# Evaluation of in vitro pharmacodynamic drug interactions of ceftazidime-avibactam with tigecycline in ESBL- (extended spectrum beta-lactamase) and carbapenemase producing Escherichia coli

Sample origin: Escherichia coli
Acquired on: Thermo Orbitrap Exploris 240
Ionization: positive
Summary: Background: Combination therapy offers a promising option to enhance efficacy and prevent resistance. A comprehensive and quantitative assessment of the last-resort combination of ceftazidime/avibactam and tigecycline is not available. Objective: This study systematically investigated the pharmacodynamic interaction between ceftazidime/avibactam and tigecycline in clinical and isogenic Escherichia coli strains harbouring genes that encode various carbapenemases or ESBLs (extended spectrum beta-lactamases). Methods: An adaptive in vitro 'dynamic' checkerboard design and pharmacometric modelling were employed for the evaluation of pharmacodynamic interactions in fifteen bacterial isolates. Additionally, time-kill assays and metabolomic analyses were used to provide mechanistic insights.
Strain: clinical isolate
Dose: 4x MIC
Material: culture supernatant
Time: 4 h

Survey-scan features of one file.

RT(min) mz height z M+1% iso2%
5.74 373.1602 9.7e5 - - -
5.76 227.1024 5.5e6 1 12 -
5.76 454.2654 9.9e5 - - -
5.78 70.0647 6.3e6 - - -
5.78 378.2020 3.4e6 1 24 -
5.78 377.1850 1.8e6 1 16 -
5.78 74.0599 1.1e6 - - -
5.78 238.1264 6.3e5 - - -
5.79 70.0637 3.0e6 - - -
5.81 314.2183 6.0e6 1 15 -
5.81 215.1314 4.8e6 - - -
5.81 431.2972 3.4e6 1 21 -
5.81 329.1492 1.9e6 1 23 -
5.81 215.1514 1.0e6 - - -
5.81 119.0831 6.5e5 - - -
5.82 237.1233 4.8e6 - - -
5.82 546.3490 4.1e6 1 26 -
5.82 215.1284 1.7e6 - - -
5.82 577.2970 1.6e6 1 35 -
5.82 228.4165 9.2e5 - - -
5.82 118.1040 5.9e5 - - -
5.82 146.0598 5.8e5 - - -
5.84 441.2339 2.1e6 1 30 -
5.84 592.3329 9.1e5 - - -
5.84 320.1634 7.6e5 - - -
5.85 356.1579 1.4e6 - - -
5.87 588.3591 2.0e6 1 31 -
5.87 169.1333 1.5e6 1 21 -
5.87 340.1839 1.1e6 - - -
5.87 329.1339 9.6e5 - - -
5.87 390.2342 5.8e5 - - -
5.89 70.0638 4.2e6 1 10 -
5.89 141.0657 3.0e6 - - -
5.89 215.1845 1.2e6 - - -
5.89 603.3701 1.1e6 1 34 -
5.89 447.2233 1.0e6 1 32 -
5.89 253.0946 6.1e5 - - -
5.90 374.2282 5.0e6 1 17 -
5.90 131.1177 3.7e6 - - -
5.90 296.1682 1.7e6 - - -
5.90 403.2545 9.3e5 1 26 -
5.90 215.1538 6.8e5 - - -
5.90 435.2001 6.7e5 - - -
5.92 146.1174 7.4e6 - - -
5.92 500.3073 3.5e6 1 28 -
5.92 429.2703 2.0e6 1 22 -
5.92 288.1914 1.7e6 - - -
5.92 502.3231 1.5e6 1 25 -
5.92 611.3750 1.2e6 - - -
5.92 500.2233 9.4e5 1 19 -
5.92 352.1865 8.8e5 - - -
5.92 512.2707 8.3e5 - - -
5.92 308.1578 7.2e5 - - -
5.93 104.0527 3.8e6 - - -
5.93 566.3178 2.5e6 1 21 -
5.93 571.3439 2.1e6 - - -
5.93 574.3436 1.9e6 1 24 -
5.93 182.0810 1.5e6 - - -
5.93 617.3856 1.0e6 1 31 -
5.93 559.3441 9.8e5 1 44 -
5.93 273.1554 8.3e5 - - -
5.95 488.3072 4.4e6 1 24 -
5.95 495.2807 3.0e6 1 26 -
5.95 302.1495 1.4e6 1 29 -
5.95 136.0756 1.0e6 - - -
5.95 129.1021 9.8e5 - - -
5.95 144.1018 8.9e5 - - -
5.95 383.1921 8.0e5 - - -
5.95 497.2597 7.0e5 - - -
5.95 312.1315 5.9e5 - - -
5.96 274.1759 3.7e6 1 13 -
5.96 157.0969 1.3e6 - - -
5.96 247.1008 1.2e6 - - -
5.96 61.0104 8.4e5 - - -
5.96 215.0965 8.2e5 - - -
5.96 370.1735 8.1e5 - - -
5.96 630.3155 7.5e5 1 29 -
5.96 213.1597 7.0e5 - - -
5.96 147.1208 6.3e5 - - -
5.98 76.0755 3.5e6 - - -
5.98 397.2442 2.3e6 1 22 -
5.98 114.0912 1.6e6 - - -
5.99 74.0599 1.1e6 - - -
5.99 681.3839 8.6e5 - - -
5.99 344.1449 8.0e5 - - -
6.01 471.2808 5.5e6 1 26 4
6.01 357.2128 5.3e6 1 20 -
6.01 578.3209 3.4e6 1 23 -
6.01 248.1105 1.7e6 - - -
6.01 543.3130 1.7e6 1 31 -
6.01 643.3472 1.2e6 1 27 -
6.01 355.1608 9.4e5 - - -
6.01 373.1594 9.0e5 - - -
6.01 603.3164 8.6e5 - - -
6.01 706.3791 5.7e5 - - -
6.03 201.1232 7.1e6 1 9 -
6.03 173.1283 5.5e6 1 10 -
6.03 699.3402 5.3e6 1 34 -
6.03 156.0719 5.2e6 - - -
6.03 471.2921 2.1e6 1 34 12
6.03 248.1075 1.5e6 - - -
6.03 61.7781 6.9e5 - - -
6.03 395.1686 6.1e5 - - -
6.03 606.3157 6.1e5 1 40 -
6.04 511.2869 3.0e6 1 31 9
6.04 358.1605 1.6e6 1 20 -
6.04 376.1535 1.2e6 - - -
6.04 737.2964 6.6e5 - - -
6.06 372.1560 5.9e6 - - -
6.06 655.3142 3.7e6 1 29 -
6.06 721.3220 2.5e6 1 31 -
6.06 628.3001 7.5e5 1 34 -
6.07 150.0541 2.1e6 - - -
6.07 575.3215 2.0e6 1 29 -
6.07 532.2793 2.0e6 1 24 -
6.07 138.0548 1.6e6 - - -
6.07 677.2960 1.5e6 1 38 -
6.07 150.0632 8.5e5 - - -
6.09 520.2792 5.0e6 1 25 5
6.09 344.1037 4.8e6 1 14 9
6.09 378.2020 3.7e6 1 25 -
6.09 328.1298 2.7e6 1 14 -
6.09 150.0621 2.3e6 1 20 -
6.09 611.2880 1.5e6 - - -
6.09 150.0528 1.1e6 - - -
6.09 633.2700 7.2e5 1 41 -
6.09 445.2653 6.6e5 - - -
6.09 150.0644 5.9e5 - - -
6.10 591.3162 6.7e6 1 28 -
6.10 72.0806 2.5e6 - - -
6.10 265.1544 1.7e6 - - -
6.10 531.2952 1.3e6 - - -
6.10 176.0738 6.7e5 - - -
6.10 352.0204 6.4e5 - - -
6.12 330.2020 4.1e6 1 18 -
6.12 151.0575 2.4e6 - - -
6.12 657.3239 1.4e6 1 21 -
6.12 105.0560 1.2e6 - - -
6.12 613.2977 1.2e6 - - -
6.12 519.2554 1.1e6 1 30 -
6.12 151.0551 1.1e6 - - -
6.12 316.1975 1.0e6 - - -
6.12 87.0261 8.9e5 - - -
6.12 109.0631 7.9e5 - - -
6.12 302.2070 7.8e5 - - -
6.12 508.2794 7.2e5 - - -
6.12 134.0310 6.4e5 - - -
6.13 308.1577 5.9e6 1 16 -
6.13 102.0548 3.7e6 - - -
6.13 211.1439 2.8e6 1 14 -
6.13 287.1732 2.7e6 - - -
6.13 593.3257 2.6e6 1 27 -
6.13 61.0105 2.4e6 - - -
6.13 457.2653 2.1e6 - - -
6.13 183.1490 2.0e6 1 12 -
6.13 251.1136 1.8e6 1 11 -
6.13 138.0484 1.7e6 - - -
6.13 667.3767 1.4e6 1 32 -
6.13 400.1862 1.3e6 - - -
6.13 106.0485 1.3e6 - - -
6.13 197.1282 1.2e6 - - -
6.13 505.2764 1.2e6 1 19 -
6.13 245.1493 1.1e6 - - -
6.13 615.3700 9.0e5 - - -
6.13 663.3704 8.5e5 1 46 -
6.13 465.2316 7.8e5 - - -
6.13 226.0821 6.9e5 - - -
6.13 71.5444 6.9e5 - - -
6.13 169.1333 6.6e5 - - -
6.13 401.2221 6.2e5 - - -
6.13 511.2190 5.8e5 - - -
6.15 470.2968 3.5e6 1 21 -
6.15 491.2499 3.1e6 1 26 -
6.15 511.3231 1.9e6 1 23 -
6.15 645.3806 1.6e6 1 33 -
6.15 556.3333 1.2e6 - - -
6.15 728.4173 8.2e5 - - -
6.15 609.2999 7.8e5 - - -
6.15 628.3651 6.5e5 - - -
6.15 150.0657 5.7e5 - - -
6.17 150.0612 2.4e6 - - -
6.17 481.2055 6.9e5 - - -
6.17 150.0325 6.2e5 - - -
6.18 443.2496 4.7e6 1 24 4
6.18 400.2187 3.1e6 - - -
6.18 352.1864 1.5e6 1 16 -
6.18 527.2817 1.2e6 1 18 -
6.18 313.1214 1.2e6 - - -
6.18 659.3966 7.9e5 1 33 -
6.18 185.1283 7.8e5 - - -
6.20 157.1334 2.5e6 - - -
6.21 574.3437 3.2e6 - - -
6.21 419.1446 2.1e6 1 19 -
6.23 200.1028 2.2e6 - - -
6.23 60.0555 1.7e6 - - -
6.23 588.3594 1.2e6 1 33 -
6.23 396.2103 7.5e5 - - -
6.23 412.1839 7.4e5 - - -
6.23 231.0973 6.0e5 - - -
6.23 229.1181 5.9e5 - - -
6.24 599.3754 1.3e6 1 30 -
6.24 733.4331 8.9e5 1 33 -
6.24 369.2492 7.7e5 - - -
6.24 106.0497 5.9e5 - - -
6.26 90.0548 2.3e6 - - -
6.26 203.1430 1.4e6 - - -
6.26 674.3861 8.1e5 - - -
6.27 209.1282 2.7e6 1 14 -
6.27 555.2442 1.3e6 - - -
6.27 508.2873 9.2e5 1 29 -
6.29 473.2824 1.1e6 - - -
6.29 456.2082 1.0e6 - - -
6.29 471.2207 8.8e5 - - -
6.29 683.3711 8.6e5 - - -
6.29 227.1519 7.9e5 - - -
6.29 436.2162 7.3e5 - - -
6.29 452.1902 7.0e5 - - -
6.31 60.0555 3.2e6 - - -
6.31 419.2608 1.5e6 1 25 -
6.31 487.1947 7.7e5 1 31 -
6.31 399.2235 6.7e5 - - -
6.32 414.2343 4.7e6 1 18 -
6.32 104.0527 3.6e6 - - -
6.32 585.3597 2.9e6 1 31 -
6.32 431.2495 8.9e5 - - -
6.32 215.1318 8.4e5 - - -
6.34 449.2390 5.4e6 1 28 -
6.34 145.1082 5.1e6 1 6 12
6.34 226.1297 4.1e6 1 13 -
6.34 172.0966 2.7e6 - - -
6.34 296.1794 2.3e6 1 7 -
6.34 359.1445 1.3e6 1 26 -
6.34 429.2704 1.3e6 1 27 -
6.34 195.0873 1.2e6 - - -
6.34 554.3175 6.6e5 - - -
6.35 120.0806 5.0e6 - - -
6.35 582.3237 3.3e6 1 32 -
6.35 441.2338 2.9e6 1 27 -
6.35 575.3474 9.0e5 - - -
6.35 472.2757 8.7e5 - - -
6.37 320.1713 6.8e6 1 16 4
6.37 491.2495 5.1e6 1 22 -
6.37 243.1336 3.6e6 1 11 -
6.37 719.4170 3.4e6 1 36 -
6.37 215.1456 9.9e5 - - -
6.37 191.1177 9.3e5 - - -
6.37 215.1440 9.3e5 - - -
6.37 361.2096 7.2e5 - - -
6.37 238.1201 6.3e5 - - -
6.37 194.0809 5.9e5 - - -
6.38 130.0497 2.7e6 1 8 -
6.38 233.1588 1.2e6 - - -
6.38 741.3992 1.1e6 1 44 -
6.38 157.0969 1.1e6 - - -
6.40 398.1684 6.5e6 1 13 5
6.40 382.1944 6.4e6 1 15 -
6.40 380.1925 3.0e6 1 20 -
6.40 74.0599 2.7e6 - - -
6.40 212.0374 1.5e6 - - -
6.40 444.2447 1.3e6 1 15 -
6.40 638.3383 1.2e6 1 34 -
6.40 401.2866 1.1e6 - - -
6.40 215.1322 1.0e6 - - -
6.40 592.3541 8.5e5 - - -
6.40 415.2658 6.2e5 - - -
6.40 675.3911 6.0e5 1 42 -
6.40 757.3726 5.7e5 1 34 -
6.41 187.1439 5.5e6 1 13 -
6.41 281.1492 4.8e6 1 14 -
6.41 126.0772 2.0e6 - - -
6.41 234.1464 1.8e6 1 13 -
6.41 288.1915 1.2e6 - - -
6.41 238.1071 1.0e6 - - -
6.41 397.2553 8.2e5 - - -
6.41 74.0586 8.0e5 - - -
6.41 225.1233 7.6e5 - - -
6.41 327.1182 7.4e5 - - -
6.43 255.1312 3.4e6 1 12 -
6.43 271.1052 1.2e6 - - -
6.43 465.2916 7.4e5 - - -
6.44 499.2756 1.4e6 1 22 -
6.44 366.2020 1.2e6 - - -
6.44 102.0548 8.7e5 - - -
6.44 488.2529 8.6e5 - - -
6.44 530.3176 6.2e5 - - -
6.46 392.1846 6.3e6 1 19 5
6.46 97.0759 7.7e5 - - -
6.47 414.1665 6.2e5 - - -
6.49 195.0874 2.1e6 - - -
6.52 204.1421 4.1e6 - - -
6.52 456.2447 1.6e6 1 26 -
6.52 313.1213 9.9e5 - - -
6.52 419.2496 8.8e5 1 21 -
6.52 415.2547 6.6e5 - - -
6.52 556.3332 6.6e5 - - -
6.54 376.1860 2.4e6 1 27 -
6.54 521.2708 2.1e6 1 30 -
6.54 148.0966 1.6e6 - - -
6.54 346.1969 1.3e6 - - -
6.54 462.2320 9.6e5 1 28 -
6.54 199.1075 9.0e5 - - -
6.54 387.2596 8.8e5 - - -
6.54 432.1526 8.3e5 - - -
6.54 74.0235 5.9e5 - - -
6.55 416.1787 1.1e6 - - -
6.55 214.1548 9.7e5 - - -
6.55 175.1075 8.0e5 - - -
6.55 301.1753 6.3e5 - - -
6.55 249.1230 6.1e5 - - -
6.55 478.2056 5.9e5 - - -
6.57 331.1971 4.1e6 1 15 -
6.57 412.1822 1.8e6 1 26 -
6.57 455.2495 1.1e6 1 29 -
6.57 353.1791 1.0e6 - - -
6.57 369.1530 9.4e5 - - -
6.58 448.2760 1.9e6 1 27 -
6.58 529.2611 1.2e6 - - -
6.58 118.1031 8.9e5 - - -
6.58 598.3179 8.6e5 1 30 -
6.60 245.1605 1.8e6 1 13 -
6.60 118.0682 1.3e6 - - -
6.60 646.3756 5.8e5 - - -
6.61 118.0886 5.1e6 - - -
6.61 118.0893 2.7e6 - - -
6.61 83.0490 1.6e6 - - -
6.61 118.0900 1.2e6 - - -
6.61 82.0649 6.4e5 - - -
6.63 529.2972 3.0e6 1 29 -
6.63 421.2652 1.8e6 1 20 -
6.63 403.2548 8.9e5 - - -
6.63 435.2806 6.8e5 - - -
6.63 477.2913 6.1e5 - - -
6.63 377.2391 6.0e5 - - -
6.64 326.1682 3.0e6 1 19 -
6.64 76.0940 2.8e6 - - -
6.64 342.1421 2.4e6 1 21 -
6.64 119.0830 1.5e6 - - -
6.64 518.3176 1.1e6 1 30 -
6.64 405.1559 1.0e6 - - -
6.64 324.1316 8.5e5 - - -
6.64 354.1422 8.4e5 - - -
6.66 275.2074 3.5e6 - - -
6.66 661.3754 1.4e6 1 26 22
6.66 401.1550 1.3e6 1 27 -
6.66 313.1325 1.3e6 - - -
6.66 308.1575 1.2e6 - - -
6.66 365.1791 1.0e6 - - -
6.66 403.1396 7.0e5 - - -
6.68 123.1028 4.2e6 - - -
6.68 338.1681 1.6e6 - - -
6.68 359.1445 1.6e6 - - -
6.68 156.0765 1.5e6 - - -
6.68 241.1544 1.3e6 - - -
6.68 245.1493 1.2e6 1 18 -
6.68 380.1789 1.1e6 - - -
6.68 73.0776 9.7e5 - - -
6.68 535.2269 9.3e5 - - -
6.68 476.2239 8.7e5 - - -
6.68 396.1528 8.2e5 - - -
6.68 84.0806 7.6e5 - - -
6.68 381.1531 7.4e5 - - -
6.68 340.1838 7.4e5 - - -
6.68 405.2241 7.1e5 - - -
6.68 284.1714 7.0e5 - - -
6.68 643.3645 6.8e5 - - -
6.68 673.3751 6.1e5 - - -
6.68 281.1604 5.9e5 - - -
6.69 318.2019 5.8e6 1 14 -
6.69 300.2026 5.3e6 1 12 -
6.69 76.0940 2.9e6 - - -
6.69 553.3335 2.7e6 1 30 -
6.69 429.2704 2.0e6 - - -
6.69 181.0970 1.5e6 - - -
6.69 475.2214 1.2e6 - - -
6.69 383.2397 9.6e5 - - -
6.69 600.3339 9.0e5 1 22 -
6.69 683.3708 8.7e5 - - -
6.69 245.1242 6.9e5 - - -
6.69 373.2805 6.7e5 - - -
6.71 198.1235 5.1e6 1 11 -
6.71 178.0861 1.3e6 - - -
6.71 312.1662 1.1e6 - - -
6.72 366.1267 1.0e6 - - -
6.74 344.1448 4.3e6 1 20 -
6.74 305.1127 1.7e6 - - -
6.75 484.2869 3.4e6 1 18 9
6.75 459.2080 3.1e6 1 22 -
6.75 350.1706 8.5e5 - - -
6.75 483.1692 7.6e5 - - -
6.77 119.0893 7.1e6 - - -
6.77 116.0642 1.4e6 - - -
6.77 317.1895 1.3e6 - - -
6.77 116.1032 1.2e6 - - -
6.77 499.2769 8.2e5 - - -
6.77 431.2495 8.0e5 - - -
6.77 131.0813 7.7e5 - - -
6.78 292.1652 4.9e6 1 16 -
6.78 116.0865 3.4e6 - - -
6.78 116.0369 8.3e5 - - -
6.80 260.1601 3.5e6 - - -
